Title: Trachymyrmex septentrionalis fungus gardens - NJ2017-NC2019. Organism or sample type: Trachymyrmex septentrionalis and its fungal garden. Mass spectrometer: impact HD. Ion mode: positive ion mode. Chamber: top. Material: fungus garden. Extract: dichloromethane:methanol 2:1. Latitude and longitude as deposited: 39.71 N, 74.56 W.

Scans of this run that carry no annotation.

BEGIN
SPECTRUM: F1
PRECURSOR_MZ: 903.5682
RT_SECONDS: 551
     mass intensity
-------------------
 903.5696     100.0
 901.5513      39.7
 886.5617      18.3
 662.3055      23.6
 661.3041      47.8
 607.2883      33.3
 606.2810      63.3
 593.2735      19.5
 591.2643      32.8
 576.2673      28.5
 575.2645      83.9
 547.2659      16.7
 520.2449      37.8
 519.2347      28.4
END

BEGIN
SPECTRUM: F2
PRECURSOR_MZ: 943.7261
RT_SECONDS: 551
     mass intensity
-------------------
 943.7246     100.0
 941.7111      24.3
 940.7068      12.7
 939.7523       4.5
 926.7365       6.6
 925.7094       7.1
 815.5958      12.4
 814.5952      34.7
 813.5854      64.7
 786.6135       6.4
 785.5865       7.3
 701.4954       9.8
 629.4808       8.8
 335.2067       5.7
END

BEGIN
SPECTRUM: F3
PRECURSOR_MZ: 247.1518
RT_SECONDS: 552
     mass intensity
-------------------
 165.0925       7.7
 148.0641      25.9
 125.0642      10.1
 124.0610     100.0
 107.0323       8.1
  83.0300       4.9
END

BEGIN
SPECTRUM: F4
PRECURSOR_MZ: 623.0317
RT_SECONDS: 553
     mass intensity
-------------------
 623.0300     100.0
 558.0126      31.1
 541.0062       8.6
 540.0040      94.8
 477.9845      34.7
 475.9896      18.3
 457.9804       5.1
 455.9814      14.7
 415.9673      12.9
 413.9706      12.4
 393.9634      19.1
 351.9494       4.4
 331.9439      11.1
 269.9225       4.3
END

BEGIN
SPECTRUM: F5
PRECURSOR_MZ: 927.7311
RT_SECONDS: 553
     mass intensity
-------------------
 927.7271     100.0
 925.7147      59.7
 924.7000      11.0
 923.7025       8.4
 911.7396       4.8
 800.6140      10.8
 799.6097      29.0
 798.6050       9.7
 797.5894      18.8
 757.5890       6.3
 615.4994       7.9
 613.4766       6.1
 335.2096       6.1
 319.2145       6.6
END

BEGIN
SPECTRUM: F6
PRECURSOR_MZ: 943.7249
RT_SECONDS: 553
     mass intensity
-------------------
 943.7233     100.0
 941.7087      34.5
 940.7480       9.0
 940.6898      13.2
 926.7076       9.9
 925.7185       9.0
 815.6006      21.5
 814.5938      49.1
 813.5867      81.7
 799.6029      11.7
 785.5860      11.8
 701.5044       6.8
 629.4763      14.9
 335.2083       7.9
END

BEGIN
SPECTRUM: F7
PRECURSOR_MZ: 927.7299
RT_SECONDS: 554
     mass intensity
-------------------
 927.7299     100.0
 925.7161      65.3
 924.7031       7.8
 911.7258       6.2
 909.7160       6.5
 800.6082      21.6
 799.6041      34.4
 798.6015      10.9
 797.5930      24.5
 757.6005       6.8
 685.5031       5.7
 615.4921       6.9
 613.4818       7.5
 335.2070       6.8
END

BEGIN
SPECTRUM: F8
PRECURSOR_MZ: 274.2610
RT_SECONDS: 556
     mass intensity
-------------------
 274.2616     100.0
 272.2486       6.2
 256.2491      22.9
 254.2348      21.0
 231.1295       5.5
 230.2332       6.3
 230.1236      11.2
 212.2196      12.0
 189.0972       4.0
 149.0486       4.1
 106.0589      14.1
 102.0643       4.2
  88.0462       3.9
END

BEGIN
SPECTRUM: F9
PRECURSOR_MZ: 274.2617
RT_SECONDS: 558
     mass intensity
-------------------
 274.2609     100.0
 272.2481       8.0
 257.2531       4.3
 256.2491      27.5
 254.2348      11.4
 230.1283       6.1
 148.0668       5.5
 106.0583       5.9
 100.0471       3.5
  70.0325       6.7
END

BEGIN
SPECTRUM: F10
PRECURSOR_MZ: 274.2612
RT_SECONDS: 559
     mass intensity
-------------------
 274.2603     100.0
 256.2501      21.3
 254.2334      12.5
 230.2332       5.8
 148.0647       5.3
 106.0589       7.6
 102.0625       8.0
  88.0462      11.1
  80.9154       4.9
END

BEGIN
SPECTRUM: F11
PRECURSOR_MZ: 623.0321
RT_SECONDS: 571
     mass intensity
-------------------
 623.0316     100.0
 558.0151      25.7
 541.0064       9.5
 540.0038      84.4
 477.9850      30.5
 475.9894      17.7
 457.9792       5.1
 455.9818      15.6
 415.9657       9.6
 413.9713       9.5
 393.9637      17.3
 351.9512       5.7
 331.9440       8.0
 289.9316       6.0
END

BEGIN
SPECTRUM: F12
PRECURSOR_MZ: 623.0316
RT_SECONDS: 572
     mass intensity
-------------------
 623.0319     100.0
 558.0149      28.0
 541.0053       9.2
 540.0041      87.4
 477.9861      32.9
 475.9893      18.0
 457.9777       5.8
 455.9828      17.8
 415.9668      14.1
 413.9709      12.9
 393.9637      20.1
 351.9512       7.4
 331.9453       9.6
 289.9316       5.5
END

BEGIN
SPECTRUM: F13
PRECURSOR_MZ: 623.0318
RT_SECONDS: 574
     mass intensity
-------------------
 623.0316     100.0
 558.0164      31.6
 541.0069      10.9
 540.0036      92.4
 477.9857      36.9
 475.9893      20.0
 457.9789       5.4
 455.9830      16.1
 415.9680      13.8
 413.9712      12.8
 393.9637      20.3
 351.9524       6.2
 331.9440      10.4
 289.9306       6.6
END

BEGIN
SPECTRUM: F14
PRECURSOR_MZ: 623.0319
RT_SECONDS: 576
     mass intensity
-------------------
 623.0316     100.0
 558.0148      22.8
 541.0052       8.9
 540.0042      88.7
 477.9852      32.5
 475.9888      17.4
 457.9827       4.7
 455.9825      15.7
 415.9661      11.5
 413.9701      11.1
 393.9639      19.2
 351.9519       7.7
 331.9448      10.3
 289.9316       5.7
END

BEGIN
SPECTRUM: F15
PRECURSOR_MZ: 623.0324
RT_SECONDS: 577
     mass intensity
-------------------
 623.0317     100.0
 558.0150      29.2
 541.0070      10.6
 540.0040      90.2
 477.9854      36.4
 475.9890      22.3
 457.9791       5.9
 455.9831      17.9
 415.9659      12.7
 413.9699      14.7
 393.9637      23.5
 351.9511       9.3
 331.9434      11.3
 289.9321       5.9
END
